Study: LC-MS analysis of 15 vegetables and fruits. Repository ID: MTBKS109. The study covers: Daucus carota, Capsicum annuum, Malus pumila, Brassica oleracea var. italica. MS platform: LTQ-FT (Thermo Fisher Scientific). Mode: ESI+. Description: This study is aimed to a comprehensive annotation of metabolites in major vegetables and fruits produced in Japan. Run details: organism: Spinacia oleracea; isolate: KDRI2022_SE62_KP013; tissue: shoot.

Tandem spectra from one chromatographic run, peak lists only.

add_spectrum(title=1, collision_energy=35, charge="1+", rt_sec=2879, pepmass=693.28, peak_list=[
    (319.19,3),
    (337.12,4),
    (427.31,2),
    (444.51,3),
    (445.31,10),
    (484.00,4),
    (517.20,5),
    (536.22,12),
    (625.31,3),
    (643.21,15),
    (657.24,28),
    (660.54,6),
    (661.20,24),
    (674.63,15),
    (675.29,100)
])

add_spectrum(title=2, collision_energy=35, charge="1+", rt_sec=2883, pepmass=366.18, peak_list=[
    (104.82,3),
    (126.94,3),
    (191.06,2),
    (209.10,11),
    (227.11,3),
    (230.89,11),
    (245.10,2),
    (248.00,5),
    (248.89,17),
    (266.11,4),
    (269.05,31),
    (295.06,58),
    (313.00,100),
    (330.86,71)
])

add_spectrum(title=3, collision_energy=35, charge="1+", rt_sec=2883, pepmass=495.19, peak_list=[
    (146.92,4),
    (304.02,2),
    (315.38,4),
    (317.57,2),
    (329.16,5),
    (330.06,5),
    (333.11,37),
    (341.21,2),
    (359.15,3),
    (371.17,3),
    (395.07,100),
    (433.40,2),
    (451.27,12),
    (457.87,2),
    (458.53,2),
    (459.30,9),
    (462.95,5),
    (477.16,38)
])

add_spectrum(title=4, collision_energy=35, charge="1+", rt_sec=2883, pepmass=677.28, peak_list=[
    (490.34,4),
    (492.19,3),
    (520.22,43),
    (522.22,100),
    (538.30,6),
    (641.47,3),
    (645.17,19),
    (659.27,10)
])

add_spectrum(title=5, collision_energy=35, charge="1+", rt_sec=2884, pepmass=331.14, peak_list=[
    (190.94,6),
    (209.10,20),
    (227.02,11),
    (249.01,2),
    (260.95,4),
    (269.16,10),
    (271.05,3),
    (289.00,5),
    (295.06,34),
    (299.14,2),
    (303.13,8),
    (304.25,2),
    (313.01,100),
    (316.06,8),
    (317.03,20),
    (321.70,3)
])

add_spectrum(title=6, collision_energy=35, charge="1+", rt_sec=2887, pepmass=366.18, peak_list=[
    (104.92,2),
    (126.94,4),
    (209.12,11),
    (227.06,3),
    (230.82,12),
    (248.18,5),
    (249.05,16),
    (265.92,5),
    (269.06,30),
    (295.08,64),
    (312.99,100),
    (330.92,71)
])

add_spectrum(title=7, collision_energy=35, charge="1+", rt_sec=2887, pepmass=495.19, peak_list=[
    (146.82,7),
    (230.92,7),
    (319.31,2),
    (329.16,4),
    (330.14,3),
    (333.09,14),
    (376.92,3),
    (395.02,100),
    (451.15,11),
    (453.13,3),
    (458.31,3),
    (459.31,6),
    (476.05,2),
    (477.13,25)
])

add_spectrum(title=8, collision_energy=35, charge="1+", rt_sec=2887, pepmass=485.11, peak_list=[
    (147.01,34),
    (237.19,5),
    (263.05,4),
    (292.87,100),
    (306.21,4),
    (309.18,4),
    (311.06,12),
    (317.23,3),
    (320.98,23),
    (340.76,5),
    (353.14,5),
    (407.17,5),
    (410.31,4),
    (424.90,20),
    (436.05,7),
    (443.15,18),
    (453.05,5),
    (454.87,4),
    (467.11,56),
    (468.22,21),
    (469.26,8),
    (475.75,5)
])

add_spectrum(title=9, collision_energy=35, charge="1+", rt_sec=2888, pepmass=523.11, peak_list=[
    (347.10,100)
])

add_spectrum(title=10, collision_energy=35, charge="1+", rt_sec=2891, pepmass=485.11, peak_list=[
    (146.98,42),
    (251.18,2),
    (292.88,100),
    (308.02,5),
    (311.22,4),
    (317.30,2),
    (320.97,52),
    (323.13,3),
    (348.22,4),
    (361.84,3),
    (416.64,4),
    (424.82,32),
    (425.55,3),
    (443.20,19),
    (449.24,4),
    (453.05,5),
    (457.50,6),
    (467.04,41),
    (468.20,7),
    (468.95,2),
    (470.85,3),
    (476.11,12)
])

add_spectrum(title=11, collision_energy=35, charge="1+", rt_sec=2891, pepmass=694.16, peak_list=[
    (293.14,11),
    (311.16,2),
    (319.20,3),
    (335.18,2),
    (337.13,2),
    (427.34,5),
    (445.30,8),
    (466.23,3),
    (466.93,13),
    (484.14,2),
    (485.05,5),
    (524.27,3),
    (536.17,6),
    (625.05,2),
    (643.12,10),
    (657.22,19),
    (658.23,4),
    (661.14,18),
    (662.15,7),
    (675.16,100),
    (676.25,16)
])

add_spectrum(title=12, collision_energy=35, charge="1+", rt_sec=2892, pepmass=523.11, peak_list=[
    (347.10,100),
    (361.14,2)
])

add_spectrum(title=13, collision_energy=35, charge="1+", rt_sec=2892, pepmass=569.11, peak_list=[
    (255.02,6),
    (314.82,6),
    (332.91,7),
    (377.11,81),
    (393.13,7),
    (400.25,18),
    (404.74,6),
    (418.87,6),
    (436.79,29),
    (480.24,8),
    (490.79,7),
    (504.32,6),
    (508.33,11),
    (508.99,48),
    (515.09,7),
    (524.68,9),
    (533.26,7),
    (536.27,11),
    (548.99,7),
    (550.27,38),
    (551.03,100),
    (553.60,6)
])

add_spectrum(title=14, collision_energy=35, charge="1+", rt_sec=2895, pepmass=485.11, peak_list=[
    (146.94,38),
    (177.07,3),
    (250.94,2),
    (292.95,100),
    (311.09,5),
    (320.98,41),
    (397.05,3),
    (424.98,23),
    (443.13,14),
    (463.94,2),
    (466.41,3),
    (467.25,16),
    (468.22,2),
    (476.23,6)
])

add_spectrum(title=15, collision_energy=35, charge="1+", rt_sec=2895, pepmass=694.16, peak_list=[
    (251.01,3),
    (293.06,13),
    (310.98,5),
    (335.16,2),
    (427.34,6),
    (445.36,7),
    (466.26,3),
    (466.89,12),
    (483.93,5),
    (484.80,6),
    (524.18,5),
    (536.19,9),
    (537.19,3),
    (643.21,9),
    (644.28,3),
    (657.21,20),
    (658.33,3),
    (661.16,22),
    (662.26,8),
    (675.20,100),
    (676.19,18)
])

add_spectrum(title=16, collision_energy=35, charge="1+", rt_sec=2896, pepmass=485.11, peak_list=[
    (146.98,41),
    (148.00,29),
    (279.13,6),
    (292.90,68),
    (294.02,100),
    (311.08,6),
    (311.99,7),
    (321.08,15),
    (322.03,55),
    (330.17,5),
    (334.68,6),
    (388.66,8),
    (398.06,7),
    (425.83,40),
    (432.22,6),
    (444.07,12),
    (454.24,16),
    (456.79,9),
    (463.80,6),
    (467.89,53),
    (468.98,6),
    (476.39,6)
])

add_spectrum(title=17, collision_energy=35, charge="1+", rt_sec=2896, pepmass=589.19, peak_list=[
    (175.02,28),
    (199.05,4),
    (201.07,9),
    (291.14,12),
    (311.08,10),
    (323.14,67),
    (325.15,100),
    (340.63,5),
    (341.40,2),
    (347.16,3),
    (353.24,2),
    (365.15,4),
    (401.16,3),
    (426.32,2),
    (523.17,4),
    (541.09,8),
    (553.19,3),
    (559.09,12),
    (570.68,4),
    (571.29,5)
])

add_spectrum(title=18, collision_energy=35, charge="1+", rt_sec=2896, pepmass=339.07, peak_list=[
    (145.01,3),
    (145.94,4),
    (147.00,57),
    (164.96,3),
    (176.94,100),
    (204.12,2),
    (260.84,2),
    (279.11,4),
    (293.00,3),
    (294.29,3),
    (296.85,3),
    (302.97,4),
    (307.20,6),
    (320.97,67),
    (322.96,3),
    (330.02,13)
])

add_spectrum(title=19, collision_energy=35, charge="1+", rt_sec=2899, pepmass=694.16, peak_list=[
    (293.13,11),
    (311.06,5),
    (337.07,3),
    (427.28,8),
    (445.29,8),
    (466.45,5),
    (467.09,9),
    (484.22,4),
    (485.06,5),
    (517.30,2),
    (524.28,9),
    (525.21,2),
    (536.14,23),
    (537.20,3),
    (643.20,12),
    (644.23,3),
    (657.22,16),
    (658.23,3),
    (661.15,33),
    (662.18,10),
    (675.18,100),
    (676.14,15)
])

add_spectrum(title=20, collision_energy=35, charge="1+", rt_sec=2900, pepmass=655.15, peak_list=[
    (314.05,2),
    (331.09,3),
    (332.05,3),
    (347.07,100),
    (523.09,33)
])

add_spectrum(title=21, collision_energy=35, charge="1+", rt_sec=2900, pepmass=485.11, peak_list=[
    (147.02,80),
    (147.94,26),
    (292.90,45),
    (293.99,100),
    (309.20,8),
    (311.76,12),
    (320.97,25),
    (322.02,25),
    (421.40,8),
    (422.58,9),
    (424.46,9),
    (425.74,36),
    (442.33,8),
    (443.51,8),
    (444.16,30),
    (450.17,9),
    (454.21,17),
    (456.30,11),
    (458.26,11),
    (467.26,20),
    (468.20,52),
    (476.86,12)
])

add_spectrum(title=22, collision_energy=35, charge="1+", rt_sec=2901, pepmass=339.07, peak_list=[
    (118.86,3),
    (144.95,4),
    (146.08,4),
    (146.97,50),
    (176.91,100),
    (279.11,4),
    (294.98,3),
    (297.09,5),
    (303.32,3),
    (307.18,3),
    (311.07,3),
    (320.42,7),
    (321.19,62),
    (322.76,9),
    (324.90,2),
    (329.89,9)
])

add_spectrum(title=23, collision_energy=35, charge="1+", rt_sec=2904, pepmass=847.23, peak_list=[
    (321.08,4),
    (331.04,3),
    (332.13,15),
    (338.98,17),
    (347.15,100),
    (389.04,25),
    (413.20,3),
    (482.94,4),
    (491.14,10),
    (508.72,3),
    (509.33,6),
    (667.20,3),
    (685.07,7),
    (815.49,3),
    (828.92,14)
])

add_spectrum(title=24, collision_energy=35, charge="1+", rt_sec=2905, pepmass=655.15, peak_list=[
    (314.03,3),
    (331.09,4),
    (332.10,3),
    (347.08,100),
    (523.07,34)
])

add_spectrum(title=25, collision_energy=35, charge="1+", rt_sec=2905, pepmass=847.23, peak_list=[
    (321.27,5),
    (332.10,10),
    (333.13,9),
    (339.14,12),
    (340.07,9),
    (347.08,100),
    (348.16,53),
    (389.18,14),
    (390.12,12),
    (491.01,5),
    (492.32,5),
    (510.18,13),
    (524.25,52),
    (671.29,8),
    (685.20,20),
    (686.19,8),
    (794.28,6),
    (815.26,4),
    (816.20,11),
    (829.35,7),
    (830.13,24),
    (833.98,12)
])

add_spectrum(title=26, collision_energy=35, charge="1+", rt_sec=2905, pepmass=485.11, peak_list=[
    (146.94,39),
    (147.97,13),
    (285.13,7),
    (293.93,100),
    (305.30,11),
    (315.01,8),
    (322.06,21),
    (329.06,9),
    (332.08,11),
    (383.57,9),
    (439.27,8),
    (442.25,10),
    (444.14,37),
    (450.52,12),
    (453.06,14),
    (453.93,17),
    (458.33,11),
    (467.28,20),
    (468.24,35),
    (469.45,9),
    (470.61,20),
    (474.62,34)
])

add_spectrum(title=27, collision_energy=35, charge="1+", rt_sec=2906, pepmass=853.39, peak_list=[
    (411.26,47),
    (478.32,11),
    (509.86,12),
    (512.28,9),
    (514.94,9),
    (531.44,9),
    (645.31,12),
    (673.25,10),
    (677.42,24),
    (696.23,41),
    (699.88,10),
    (706.60,10),
    (723.86,17),
    (724.48,10),
    (732.02,9),
    (777.36,19),
    (778.20,10),
    (796.07,12),
    (802.99,20),
    (821.10,100),
    (835.30,39),
    (836.91,10)
])

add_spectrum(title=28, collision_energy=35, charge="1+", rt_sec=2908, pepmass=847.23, peak_list=[
    (321.15,5),
    (332.11,12),
    (339.00,13),
    (347.07,100),
    (389.15,19),
    (491.16,9),
    (509.01,8),
    (684.94,4),
    (828.91,9)
])

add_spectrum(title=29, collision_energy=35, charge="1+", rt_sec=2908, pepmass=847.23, peak_list=[
    (322.10,19),
    (332.01,21),
    (333.24,19),
    (338.95,38),
    (340.02,25),
    (347.14,100),
    (348.12,95),
    (389.08,67),
    (390.13,18),
    (456.24,15),
    (491.28,24),
    (492.13,26),
    (508.94,20),
    (510.08,35),
    (524.17,29),
    (530.12,14),
    (549.12,14),
    (685.33,46),
    (686.12,31),
    (815.36,20),
    (828.91,34),
    (830.04,18)
])

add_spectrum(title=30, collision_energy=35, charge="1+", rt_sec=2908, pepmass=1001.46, peak_list=[
    (583.95,12),
    (612.39,13),
    (655.24,21),
    (656.52,39),
    (700.23,21),
    (719.91,23),
    (738.48,12),
    (761.09,18),
    (811.28,15),
    (826.97,8),
    (838.59,10),
    (860.77,41),
    (867.54,19),
    (897.24,17),
    (941.24,19),
    (962.25,37),
    (962.87,34),
    (963.50,41),
    (965.03,36),
    (967.49,54),
    (983.46,100),
    (992.54,52)
])

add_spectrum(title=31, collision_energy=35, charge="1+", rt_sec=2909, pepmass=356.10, peak_list=[
    (118.99,4),
    (146.87,100),
    (163.91,5),
    (337.15,3),
    (338.20,6),
    (338.86,5)
])

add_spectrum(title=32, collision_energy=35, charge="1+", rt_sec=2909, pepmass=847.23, peak_list=[
    (333.23,36),
    (347.05,100),
    (348.20,66),
    (349.07,71),
    (387.49,16),
    (389.19,34),
    (390.24,23),
    (391.21,21),
    (485.38,17),
    (493.33,27),
    (509.64,24),
    (524.38,22),
    (525.30,19),
    (673.20,27),
    (686.15,28),
    (687.02,31),
    (760.65,18),
    (796.68,16),
    (816.34,23),
    (817.43,16),
    (820.36,18),
    (831.03,54)
])

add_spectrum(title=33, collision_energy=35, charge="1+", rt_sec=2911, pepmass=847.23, peak_list=[
    (321.02,4),
    (330.93,2),
    (332.15,16),
    (338.91,15),
    (345.10,2),
    (347.09,100),
    (389.07,26),
    (491.24,9),
    (509.08,12),
    (667.17,7),
    (685.22,3),
    (797.40,3),
    (828.99,13)
])

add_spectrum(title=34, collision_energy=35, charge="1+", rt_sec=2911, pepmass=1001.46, peak_list=[
    (379.40,12),
    (405.98,18),
    (559.43,14),
    (565.83,56),
    (592.17,22),
    (641.37,28),
    (655.49,19),
    (663.32,64),
    (672.71,12),
    (677.25,30),
    (727.35,63),
    (730.88,13),
    (749.85,96),
    (820.53,13),
    (851.24,23),
    (872.44,15),
    (940.74,30),
    (941.64,100),
    (963.42,32),
    (969.50,13),
    (983.24,26),
    (1001.83,16)
])

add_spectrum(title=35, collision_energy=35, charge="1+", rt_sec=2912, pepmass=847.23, peak_list=[
    (317.10,8),
    (320.96,6),
    (332.19,16),
    (333.08,8),
    (338.97,17),
    (347.06,100),
    (348.06,30),
    (389.23,38),
    (390.18,28),
    (455.65,7),
    (484.17,6),
    (491.10,13),
    (492.25,6),
    (509.20,6),
    (524.29,18),
    (552.35,6),
    (671.36,8),
    (685.19,31),
    (686.23,9),
    (804.33,13),
    (829.11,7),
    (830.10,20)
])

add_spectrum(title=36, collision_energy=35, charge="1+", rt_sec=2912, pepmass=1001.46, peak_list=[
    (401.18,35),
    (417.32,22),
    (536.49,59),
    (578.32,96),
    (656.10,100),
    (657.37,43),
    (701.64,11),
    (740.28,48),
    (782.82,30),
    (826.34,22),
    (871.46,19),
    (874.03,33),
    (881.11,25),
    (915.93,66),
    (916.55,12),
    (933.90,32),
    (970.58,56),
    (984.59,50),
    (1001.84,67)
])

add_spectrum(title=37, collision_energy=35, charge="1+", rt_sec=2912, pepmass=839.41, peak_list=[
    (271.04,13),
    (332.37,8),
    (336.47,10),
    (405.19,11),
    (476.39,14),
    (493.20,100),
    (496.35,14),
    (536.16,23),
    (632.19,20),
    (638.17,18),
    (659.47,12),
    (663.20,14),
    (664.41,9),
    (675.32,9),
    (694.11,8),
    (724.22,7),
    (744.47,16),
    (757.49,19),
    (803.02,21),
    (807.38,39),
    (820.62,9),
    (821.55,19)
])

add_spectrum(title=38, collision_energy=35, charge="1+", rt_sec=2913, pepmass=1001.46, peak_list=[
    (440.45,12),
    (533.57,39),
    (577.40,100),
    (643.25,37),
    (719.35,22),
    (790.45,21),
    (827.33,37),
    (839.50,79),
    (872.48,25),
    (953.35,13),
    (962.70,23),
    (963.76,64),
    (968.70,36),
    (969.57,29),
    (983.74,57),
    (984.50,27),
    (989.84,26)
])

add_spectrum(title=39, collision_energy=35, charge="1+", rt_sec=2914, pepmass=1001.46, peak_list=[
    (335.05,22),
    (416.05,27),
    (546.52,21),
    (586.18,22),
    (641.99,53),
    (655.03,49),
    (664.45,13),
    (665.36,34),
    (717.41,10),
    (719.79,33),
    (822.28,45),
    (852.67,15),
    (870.24,62),
    (910.57,10),
    (941.38,23),
    (951.72,37),
    (970.34,100),
    (984.33,50),
    (985.36,20),
    (989.86,45)
])

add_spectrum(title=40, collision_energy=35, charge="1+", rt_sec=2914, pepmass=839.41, peak_list=[
    (283.23,8),
    (369.25,14),
    (389.76,10),
    (405.32,12),
    (434.21,11),
    (493.38,100),
    (494.20,12),
    (521.54,10),
    (568.52,22),
    (640.84,17),
    (641.53,6),
    (659.42,6),
    (662.57,5),
    (663.45,8),
    (676.00,14),
    (717.97,8),
    (799.44,8),
    (807.48,10),
    (810.72,5),
    (820.26,27),
    (821.26,32),
    (839.04,33)
])

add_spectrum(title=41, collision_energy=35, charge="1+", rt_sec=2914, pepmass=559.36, peak_list=[
    (397.35,100)
])

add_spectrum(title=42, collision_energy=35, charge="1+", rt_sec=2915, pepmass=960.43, peak_list=[
    (397.38,2),
    (437.27,4),
    (454.44,2),
    (455.40,5),
    (483.36,4),
    (500.26,18),
    (501.30,3),
    (518.28,61),
    (536.22,100),
    (730.38,3),
    (748.32,3),
    (766.34,6),
    (783.54,2),
    (784.22,40),
    (942.21,12)
])

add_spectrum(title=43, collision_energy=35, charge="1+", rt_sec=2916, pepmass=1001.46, peak_list=[
    (467.66,19),
    (494.19,23),
    (523.83,37),
    (650.49,23),
    (677.40,21),
    (754.34,22),
    (790.25,49),
    (826.04,73),
    (839.72,69),
    (880.18,100),
    (894.33,21),
    (908.70,30),
    (916.40,41),
    (927.57,23),
    (930.24,29),
    (940.28,26),
    (941.76,61),
    (952.28,43),
    (954.05,76),
    (958.46,18),
    (975.17,28),
    (984.25,48)
])

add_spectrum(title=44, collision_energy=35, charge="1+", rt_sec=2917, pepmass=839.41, peak_list=[
    (347.34,13),
    (349.23,21),
    (378.95,11),
    (415.24,13),
    (493.26,80),
    (496.54,33),
    (520.23,18),
    (605.29,21),
    (609.36,12),
    (624.00,28),
    (645.29,15),
    (659.17,65),
    (663.50,16),
    (677.18,69),
    (753.31,21),
    (777.08,22),
    (780.61,33),
    (795.63,24),
    (803.12,20),
    (807.30,45),
    (812.15,14),
    (821.33,100)
])

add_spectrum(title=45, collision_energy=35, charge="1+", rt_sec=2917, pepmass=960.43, peak_list=[
    (437.22,3),
    (455.34,5),
    (483.38,4),
    (500.27,15),
    (501.26,4),
    (518.28,54),
    (536.26,100),
    (766.24,2),
    (784.30,41),
    (924.31,2),
    (942.21,5)
])

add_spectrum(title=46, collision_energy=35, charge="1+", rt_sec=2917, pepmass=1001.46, peak_list=[
    (538.22,26),
    (561.24,27),
    (578.14,25),
    (586.67,13),
    (641.29,13),
    (659.59,15),
    (678.42,18),
    (680.98,18),
    (755.04,41),
    (770.36,100),
    (809.28,17),
    (826.98,18),
    (841.27,22),
    (905.35,38),
    (939.45,32),
    (949.19,28),
    (959.55,60),
    (965.02,79),
    (971.16,80),
    (984.37,36),
    (985.58,39)
])

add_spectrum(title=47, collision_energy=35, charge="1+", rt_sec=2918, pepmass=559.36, peak_list=[
    (397.39,100),
    (541.22,4)
])

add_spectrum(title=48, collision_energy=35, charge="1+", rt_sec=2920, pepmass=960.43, peak_list=[
    (411.35,3),
    (437.30,3),
    (455.37,6),
    (483.37,5),
    (500.32,13),
    (501.33,5),
    (518.37,62),
    (536.34,100),
    (766.37,5),
    (784.23,46),
    (942.34,10)
])

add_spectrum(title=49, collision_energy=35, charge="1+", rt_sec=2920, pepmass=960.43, peak_list=[
    (422.31,3),
    (455.34,13),
    (456.51,5),
    (484.16,3),
    (500.50,15),
    (501.36,17),
    (518.27,54),
    (519.38,64),
    (536.25,91),
    (537.24,100),
    (730.38,5),
    (741.39,4),
    (749.13,3),
    (767.33,5),
    (784.24,33),
    (785.26,51),
    (799.10,3),
    (875.03,3),
    (916.56,7),
    (929.47,3),
    (942.16,10),
    (943.18,16)
])

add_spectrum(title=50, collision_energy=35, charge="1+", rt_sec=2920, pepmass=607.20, peak_list=[
    (246.82,10),
    (341.15,16),
    (359.37,10),
    (407.59,12),
    (409.31,13),
    (441.28,13),
    (445.20,53),
    (460.97,17),
    (481.21,10),
    (525.49,26),
    (547.33,11),
    (562.72,14),
    (563.37,11),
    (565.75,10),
    (571.15,13),
    (575.30,43),
    (579.73,26),
    (585.76,19),
    (588.69,57),
    (589.39,100),
    (590.71,11),
    (598.78,12)
])

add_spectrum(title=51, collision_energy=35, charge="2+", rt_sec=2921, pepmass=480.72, peak_list=[
    (283.12,15),
    (287.14,21),
    (318.24,46),
    (319.06,24),
    (357.25,71),
    (358.52,21),
    (359.18,55),
    (360.24,25),
    (365.33,17),
    (369.25,14),
    (390.30,15),
    (391.06,16),
    (405.27,19),
    (406.08,12),
    (418.24,25),
    (420.29,26),
    (433.93,16),
    (444.36,27),
    (452.24,18),
    (462.19,100),
    (463.20,83),
    (464.13,19)
])

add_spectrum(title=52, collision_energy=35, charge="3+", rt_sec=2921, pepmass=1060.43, peak_list=[
    (952.22,14),
    (980.82,15),
    (983.78,16),
    (986.52,16),
    (990.03,45),
    (1008.75,100),
    (1011.83,22),
    (1013.66,16),
    (1016.99,23),
    (1017.65,15),
    (1018.53,17),
    (1021.72,21),
    (1022.54,18),
    (1023.24,73),
    (1027.93,98),
    (1045.78,28),
    (1484.69,24),
    (1517.29,44),
    (1518.19,29),
    (1533.74,22),
    (1540.77,18),
    (1541.74,20)
])

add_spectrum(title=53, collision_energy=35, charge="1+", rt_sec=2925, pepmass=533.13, peak_list=[
    (270.13,4),
    (285.04,100)
])

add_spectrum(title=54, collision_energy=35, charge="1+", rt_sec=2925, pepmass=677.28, peak_list=[
    (357.19,5),
    (488.20,4),
    (490.29,3),
    (492.21,3),
    (506.31,4),
    (513.63,3),
    (514.28,14),
    (520.18,57),
    (522.26,100),
    (530.06,6),
    (538.33,8),
    (623.92,4),
    (627.05,7),
    (633.08,3),
    (641.15,9),
    (641.90,4),
    (644.20,3),
    (645.27,49),
    (649.45,3),
    (650.96,5),
    (658.49,13),
    (659.29,43)
])

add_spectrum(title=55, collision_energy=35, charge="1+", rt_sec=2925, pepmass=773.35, peak_list=[
    (724.22,8),
    (741.27,100),
    (756.24,12)
])

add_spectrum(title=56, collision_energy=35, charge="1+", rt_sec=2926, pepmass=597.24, peak_list=[
    (200.92,14),
    (212.95,20),
    (246.97,55),
    (265.04,30),
    (329.22,10),
    (331.11,11),
    (349.09,100),
    (417.14,13),
    (422.79,10),
    (427.48,9),
    (435.33,13),
    (464.88,8),
    (478.16,6),
    (506.66,6),
    (525.03,10),
    (553.27,17),
    (554.33,22),
    (556.90,6),
    (565.27,21),
    (572.52,11),
    (579.14,49),
    (580.19,9)
])

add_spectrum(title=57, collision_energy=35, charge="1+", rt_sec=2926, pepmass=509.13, peak_list=[
    (333.15,13),
    (347.08,100)
])

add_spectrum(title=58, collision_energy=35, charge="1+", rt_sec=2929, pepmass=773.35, peak_list=[
    (724.15,8),
    (741.26,100),
    (756.21,12)
])

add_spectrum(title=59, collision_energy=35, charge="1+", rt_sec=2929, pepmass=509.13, peak_list=[
    (333.06,7),
    (347.06,100)
])

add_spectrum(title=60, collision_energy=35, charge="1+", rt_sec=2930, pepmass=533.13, peak_list=[
    (270.05,4),
    (285.07,100)
])

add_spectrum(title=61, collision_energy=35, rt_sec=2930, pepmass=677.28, peak_list=[
    (429.26,2),
    (462.33,3),
    (488.23,4),
    (490.34,6),
    (492.22,8),
    (496.91,2),
    (512.09,7),
    (514.24,4),
    (520.18,65),
    (521.24,3),
    (522.22,100),
    (530.11,17),
    (538.08,7),
    (599.33,2),
    (626.04,3),
    (627.24,10),
    (633.94,4),
    (641.18,13),
    (644.15,3),
    (645.22,47),
    (659.05,67),
    (659.72,2)
])

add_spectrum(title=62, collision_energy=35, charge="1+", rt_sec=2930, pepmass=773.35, peak_list=[
    (724.20,7),
    (725.33,7),
    (741.28,100),
    (742.27,81),
    (756.24,13),
    (757.22,11)
])

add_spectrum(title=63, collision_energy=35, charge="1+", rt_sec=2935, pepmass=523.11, peak_list=[
    (347.04,100)
])
